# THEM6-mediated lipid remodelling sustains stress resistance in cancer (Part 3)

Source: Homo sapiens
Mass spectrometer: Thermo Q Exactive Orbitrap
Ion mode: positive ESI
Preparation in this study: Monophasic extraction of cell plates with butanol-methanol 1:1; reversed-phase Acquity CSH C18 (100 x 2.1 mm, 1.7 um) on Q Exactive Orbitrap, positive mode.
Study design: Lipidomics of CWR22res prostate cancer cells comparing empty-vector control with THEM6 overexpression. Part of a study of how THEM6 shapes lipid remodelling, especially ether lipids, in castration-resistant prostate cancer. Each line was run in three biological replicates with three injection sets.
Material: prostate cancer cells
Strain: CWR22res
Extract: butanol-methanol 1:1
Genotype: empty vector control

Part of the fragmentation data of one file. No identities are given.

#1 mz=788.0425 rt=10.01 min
- 184.0727 ... 100

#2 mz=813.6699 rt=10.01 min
- 184.0727 ... 100
- 185.0757 ... 17
- 186.0774 ... 8

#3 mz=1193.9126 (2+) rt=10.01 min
- 184.0725 ... 100
- 234.1308 ... 9
- 278.4392 ... 10
- 605.5454 ... 16
- 627.5295 ... 19
- 703.6853 ... 14
- 751.5239 ... 24
- 752.5265 ... 18
- 788.6100 ... 63
- 789.6213 ... 32
- 810.5928 ... 88
- 811.6040 ... 42
- 1577.2014 ... 30
- 1599.2140 ... 26
- 2038.2823 ... 20
- 2146.1370 ... 18

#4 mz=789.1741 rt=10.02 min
- 184.0727 ... 100
- 185.0762 ... 11

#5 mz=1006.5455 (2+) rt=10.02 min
- 141.6825 ... 5
- 169.6725 ... 6
- 184.0724 ... 13
- 210.5748 ... 6
- 217.4904 ... 6
- 258.1815 ... 9
- 551.2662 ... 8
- 600.3010 ... 11
- 684.8808 ... 10
- 751.5224 ... 20
- 810.5983 ... 100
- 1476.8403 ... 13

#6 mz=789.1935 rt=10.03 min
- 184.0727 ... 100
- 185.0763 ... 12

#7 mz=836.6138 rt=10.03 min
- 86.0963 ... 32
- 146.9814 ... 62
- 184.0728 ... 69
- 402.8474 ... 27
- 653.5417 ... 97
- 708.0535 ... 32
- 777.5369 ... 69
- 836.6041 ... 100

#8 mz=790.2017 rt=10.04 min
- 184.0727 ... 100
- 185.0763 ... 21
- 186.0770 ... 7

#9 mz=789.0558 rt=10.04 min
- 184.0727 ... 100
- 185.0763 ... 4

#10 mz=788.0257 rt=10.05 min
- 184.0727 ... 100

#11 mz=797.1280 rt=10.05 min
- 184.0727 ... 100
- 656.5700 ... 4
- 788.6162 ... 9

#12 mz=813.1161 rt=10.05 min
- 184.0726 ... 100
- 185.0759 ... 15

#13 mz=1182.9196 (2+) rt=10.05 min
- 184.0730 ... 100
- 185.0762 ... 6
- 311.6857 ... 8
- 380.8917 ... 7
- 383.2735 ... 8
- 385.2127 ... 9
- 391.3470 ... 8
- 416.4873 ... 9
- 435.9730 ... 7
- 441.7179 ... 10
- 453.1543 ... 8
- 490.1915 ... 8
- 788.6155 ... 54
- 789.6211 ... 35
- 1074.1302 ... 11
- 1576.2268 ... 18
- 1577.2256 ... 33
- 1935.6486 ... 12

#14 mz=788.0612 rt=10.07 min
- 184.0728 ... 100

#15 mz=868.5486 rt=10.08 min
- 62.9141 ... 11
- 69.9500 ... 11
- 80.9549 ... 12
- 87.0447 ... 13
- 149.1486 ... 12
- 484.9951 ... 13
- 532.2897 ... 13
- 629.5432 ... 100

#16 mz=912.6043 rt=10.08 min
- 95.9704 ... 11
- 184.0729 ... 100
- 247.3094 ... 11
- 411.2952 ... 13
- 667.6696 ... 13
- 814.6244 ... 18

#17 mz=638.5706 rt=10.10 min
- 56.7291 ... 77
- 107.5001 ... 83
- 127.8588 ... 80
- 160.9987 ... 99
- 179.2469 ... 99
- 204.2897 ... 88
- 205.6434 ... 100

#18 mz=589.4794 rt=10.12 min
- 66.8988 ... 15
- 219.8913 ... 20
- 312.3704 ... 17
- 434.2268 ... 19
- 585.1924 ... 22
- 589.4719 ... 100

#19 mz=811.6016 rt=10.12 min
- 86.0959 ... 3
- 146.9815 ... 3
- 184.0726 ... 100
- 628.5366 ... 3
- 752.5269 ... 4

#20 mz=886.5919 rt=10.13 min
- 62.0233 ... 8
- 63.0533 ... 8
- 84.0810 ... 8
- 121.0388 ... 9
- 184.0730 ... 100
- 328.0386 ... 11
- 531.4745 ... 10
- 711.8259 ... 10
- 771.4095 ... 12
- 788.6041 ... 31

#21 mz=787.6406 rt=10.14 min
- 184.0726 ... 100
- 185.0768 ... 11
- 787.6295 ... 5

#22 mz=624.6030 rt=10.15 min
- 59.0605 ... 100
- 113.8893 ... 9
- 237.2317 ... 11
- 354.9006 ... 13
- 475.3658 ... 11

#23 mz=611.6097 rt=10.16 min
- 140.0960 ... 7
- 264.2675 ... 100
- 282.2799 ... 13
- 311.2581 ... 23
- 312.2610 ... 26
- 339.2875 ... 34
- 340.2906 ... 34
- 508.8660 ... 7
- 530.5328 ... 8
- 548.5392 ... 63
- 549.5438 ... 8
- 576.5053 ... 43

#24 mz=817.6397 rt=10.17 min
- 184.0728 ... 100
- 185.0762 ... 21
- 186.0773 ... 23
- 343.0837 ... 6
- 348.7891 ... 6
- 550.3117 ... 7

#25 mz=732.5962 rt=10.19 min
- 57.0699 ... 6
- 184.0728 ... 47
- 200.7734 ... 7
- 246.7889 ... 7
- 313.2727 ... 100
- 475.3250 ... 11
- 604.8145 ... 9

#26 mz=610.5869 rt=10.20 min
- 53.0831 ... 6
- 63.9447 ... 5
- 81.0692 ... 7
- 83.0844 ... 6
- 120.9660 ... 39
- 123.0930 ... 6
- 218.9422 ... 26
- 264.2674 ... 10
- 311.2567 ... 69
- 313.2724 ... 48
- 331.9872 ... 8
- 337.2733 ... 39
- 339.2877 ... 100
- 354.2728 ... 6
- 355.0672 ... 8
- 390.8117 ... 6
- 548.5358 ... 13
- 575.5007 ... 94

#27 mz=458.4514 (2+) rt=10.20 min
- 74.0575 ... 8
- 79.5406 ... 9
- 79.9900 ... 11
- 81.0696 ... 9
- 83.1734 ... 10
- 95.4789 ... 11
- 99.7615 ... 10
- 107.5298 ... 10
- 111.1898 ... 10
- 112.2397 ... 14
- 160.7985 ... 12
- 196.8055 ... 10
- 231.5704 ... 11
- 262.9053 ... 100
- 268.2993 ... 15
- 341.3511 ... 30
- 458.4510 ... 58
- 619.0267 ... 12
- 718.4871 ... 13

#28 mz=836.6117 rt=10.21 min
- 146.9805 ... 20
- 184.0728 ... 100
- 225.0025 ... 15
- 653.5436 ... 20
- 777.5298 ... 22

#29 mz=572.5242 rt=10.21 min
- 50.0146 ... 17
- 136.1647 ... 18
- 285.2404 ... 24
- 299.2572 ... 68
- 313.2723 ... 80
- 327.2870 ... 36
- 343.1921 ... 19
- 362.8003 ... 20
- 374.8926 ... 20
- 463.7255 ... 22
- 537.4811 ... 100

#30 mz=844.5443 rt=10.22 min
- 69.0699 ... 3
- 95.0846 ... 3
- 123.1169 ... 4
- 136.9753 ... 3
- 275.3280 ... 4
- 313.0405 ... 4
- 605.5482 ... 90
- 659.4874 ... 6
- 659.5938 ... 100
- 783.4830 ... 4

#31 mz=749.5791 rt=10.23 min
- 184.0727 ... 100
- 185.0761 ... 14
- 606.5526 ... 9
- 607.5524 ... 7
- 608.5569 ... 32

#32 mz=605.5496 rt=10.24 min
- 55.8594 ... 23
- 56.6190 ... 22
- 68.3607 ... 25
- 91.2943 ... 47
- 101.4237 ... 25
- 105.7666 ... 27
- 116.0100 ... 51
- 140.1967 ... 31
- 547.7114 ... 34
- 605.5455 ... 100

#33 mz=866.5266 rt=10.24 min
- 145.0548 ... 19
- 164.0078 ... 71
- 185.2193 ... 18
- 531.0613 ... 21
- 605.4517 ... 20
- 627.5272 ... 42
- 725.5053 ... 40
- 759.5862 ... 21
- 768.5499 ... 100

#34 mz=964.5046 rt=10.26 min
- 120.0210 ... 22
- 164.0079 ... 31
- 186.8845 ... 21
- 206.7717 ... 24
- 768.5441 ... 100

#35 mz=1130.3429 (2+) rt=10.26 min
- 189.7901 ... 30
- 303.9752 ... 33
- 403.0043 ... 35
- 605.5524 ... 100
- 606.5572 ... 46
- 608.4700 ... 39
- 768.5461 ... 77
- 1417.0642 ... 58

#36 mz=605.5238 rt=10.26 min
- 53.0054 ... 68
- 160.1568 ... 79
- 192.1728 ... 83
- 270.2014 ... 85
- 510.6652 ... 100
- 558.2820 ... 89

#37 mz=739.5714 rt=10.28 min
- 134.9129 ... 4
- 173.1707 ... 4
- 323.9664 ... 4
- 352.0569 ... 4
- 512.4883 ... 4
- 739.5675 ... 100

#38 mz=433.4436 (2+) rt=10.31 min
- 63.9945 ... 8
- 74.6623 ... 10
- 90.1313 ... 9
- 91.2917 ... 13
- 207.2335 ... 10
- 243.8817 ... 10
- 312.2884 ... 15
- 314.3808 ... 11
- 333.5649 ... 10
- 341.3490 ... 13
- 364.2919 ... 15
- 424.9294 ... 18
- 433.4419 ... 100

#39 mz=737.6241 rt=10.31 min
- 54.9641 ... 20
- 166.9166 ... 32
- 229.0673 ... 27
- 257.2174 ... 29
- 313.2726 ... 45
- 314.2767 ... 100
- 315.2787 ... 81
- 427.3985 ... 29
- 538.5273 ... 45
- 540.5309 ... 72
- 644.1262 ... 32

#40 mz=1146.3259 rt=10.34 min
- 91.0572 ... 15
- 131.0507 ... 10
- 297.0800 ... 11
- 299.0610 ... 30
- 317.7480 ... 11
- 355.0685 ... 100
- 359.0280 ... 45
- 371.0991 ... 29
- 411.4872 ... 15
- 429.0855 ... 39
- 482.9978 ... 14
- 542.1849 ... 11
- 752.6848 ... 11
- 784.4024 ... 12
- 847.3130 ... 12
- 968.1562 ... 12
- 999.5163 ... 15
- 1108.3125 ... 12

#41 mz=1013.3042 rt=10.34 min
- 106.1181 ... 42
- 179.8178 ... 43
- 237.0785 ... 70
- 277.0724 ... 46
- 280.7289 ... 49
- 286.0161 ... 49
- 299.0619 ... 77
- 339.2831 ... 51
- 355.0679 ... 100
- 356.0687 ... 79
- 359.0273 ... 49
- 429.0933 ... 52
- 434.1845 ... 44
- 897.3105 ... 46
- 971.7423 ... 53

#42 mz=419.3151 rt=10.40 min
- 57.0700 ... 34
- 65.0214 ... 29
- 71.0854 ... 100
- 85.1009 ... 71
- 137.0141 ... 26
- 149.0231 ... 71

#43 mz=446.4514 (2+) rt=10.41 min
- 65.7897 ... 8
- 91.2950 ... 12
- 103.6762 ... 11
- 111.0135 ... 10
- 111.7663 ... 11
- 140.6227 ... 9
- 151.8925 ... 9
- 173.8138 ... 9
- 237.7016 ... 12
- 238.4304 ... 10
- 255.7368 ... 9
- 268.2993 ... 13
- 421.5015 ... 11
- 446.4512 ... 100
- 624.3766 ... 10
- 700.7442 ... 12
- 818.3408 ... 13

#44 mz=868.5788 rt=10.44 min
- 62.9160 ... 11
- 62.9354 ... 10
- 132.8754 ... 12
- 184.0730 ... 28
- 259.9136 ... 12
- 293.2456 ... 14
- 367.3440 ... 15
- 434.7276 ... 15
- 466.9216 ... 15
- 711.5217 ... 49
- 770.6029 ... 100

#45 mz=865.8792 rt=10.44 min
- 142.0113 ... 19
- 148.1852 ... 18
- 341.3516 ... 100
- 392.2647 ... 21
- 579.5775 ... 64
- 865.8766 ... 27

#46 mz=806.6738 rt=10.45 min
- 148.0389 ... 6
- 165.8436 ... 6
- 184.0726 ... 100
- 218.9398 ... 5
- 237.9328 ... 6
- 241.7861 ... 5
- 312.2333 ... 5
- 422.1212 ... 6
- 540.1336 ... 6
- 748.6118 ... 21

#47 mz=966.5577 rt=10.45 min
- 108.0510 ... 18
- 246.9807 ... 22
- 417.9854 ... 22
- 472.5679 ... 22
- 711.5232 ... 38
- 766.5446 ... 21
- 770.6038 ... 100

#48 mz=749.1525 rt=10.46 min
- 184.0727 ... 100
- 185.0762 ... 12

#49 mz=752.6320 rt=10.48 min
- 122.1236 ... 4
- 138.9324 ... 4
- 184.0726 ... 100
- 185.0762 ... 51
- 186.0770 ... 52
- 187.0800 ... 8
- 229.8749 ... 4
- 262.9070 ... 9
- 388.9793 ... 4
- 507.7662 ... 5
- 625.2641 ... 4
- 667.1116 ... 5

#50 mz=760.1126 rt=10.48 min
- 184.0728 ... 100
- 185.0771 ... 4
- 554.6332 ... 4
- 619.5627 ... 15
- 711.5239 ... 5
- 712.5249 ... 5

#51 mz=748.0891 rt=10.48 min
- 184.0727 ... 100

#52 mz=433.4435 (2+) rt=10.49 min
- 71.0853 ... 2
- 74.0598 ... 2
- 83.1993 ... 2
- 85.1011 ... 2
- 91.2935 ... 3
- 104.6401 ... 2
- 222.4066 ... 2
- 236.8308 ... 2
- 268.2980 ... 16
- 296.8101 ... 6
- 305.8162 ... 4
- 312.2884 ... 19
- 314.3277 ... 7
- 314.8298 ... 3
- 316.4618 ... 2
- 341.3508 ... 13
- 424.4369 ... 6
- 424.9331 ... 6
- 433.4424 ... 100
- 554.6056 ... 4
- 564.6525 ... 2
- 575.2263 ... 3

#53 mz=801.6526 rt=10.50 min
- 184.0727 ... 100
- 185.0763 ... 15
- 801.6492 ... 5

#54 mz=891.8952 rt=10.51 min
- 104.9482 ... 14
- 341.3523 ... 100
- 508.9727 ... 19
- 583.6664 ... 21
- 605.5925 ... 45
- 692.6285 ... 20
- 891.8820 ... 57

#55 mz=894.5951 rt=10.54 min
- 82.9967 ... 19
- 86.0959 ... 22
- 97.0548 ... 21
- 596.5356 ... 24
- 737.5365 ... 65
- 783.9616 ... 27
- 796.6069 ... 100

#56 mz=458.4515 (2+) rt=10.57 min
- 65.6104 ... 7
- 67.0546 ... 8
- 79.6710 ... 7
- 86.6278 ... 7
- 91.2934 ... 14
- 145.7191 ... 9
- 164.9294 ... 11
- 177.4130 ... 8
- 262.9058 ... 100
- 266.0750 ... 9
- 268.2988 ... 13
- 282.0961 ... 9
- 376.3655 ... 9
- 402.4145 ... 9
- 458.4520 ... 41
- 867.8403 ... 11
- 877.9628 ... 11

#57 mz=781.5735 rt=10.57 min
- 94.9621 ... 17
- 96.2615 ... 14
- 107.1825 ... 15
- 616.8274 ... 20
- 781.5777 ... 100

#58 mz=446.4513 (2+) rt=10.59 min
- 74.0602 ... 1
- 95.0852 ... 1
- 111.6111 ... 1
- 121.1009 ... 1
- 135.1165 ... 1
- 192.7005 ... 1
- 268.2989 ... 10
- 282.2784 ... 1
- 296.8107 ... 4
- 314.3279 ... 5
- 314.8309 ... 1
- 338.3039 ... 12
- 339.3081 ... 2
- 341.3509 ... 9
- 437.4461 ... 5
- 437.9400 ... 4
- 438.4383 ... 3
- 446.4502 ... 100
- 554.5955 ... 2
- 691.6385 ... 1
- 697.9605 ... 1
- 762.7501 ... 1

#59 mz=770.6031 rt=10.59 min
- 86.0961 ... 27
- 323.2426 ... 19
- 360.8955 ... 18
- 463.2424 ... 22
- 565.5529 ... 26
- 567.1089 ... 25
- 711.5242 ... 100
- 770.5947 ... 64

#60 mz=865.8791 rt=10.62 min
- 100.9768 ... 16
- 107.1070 ... 16
- 254.9119 ... 19
- 341.3517 ... 100
- 375.2401 ... 20
- 579.5797 ... 51
- 853.7806 ... 20
- 865.8669 ... 56
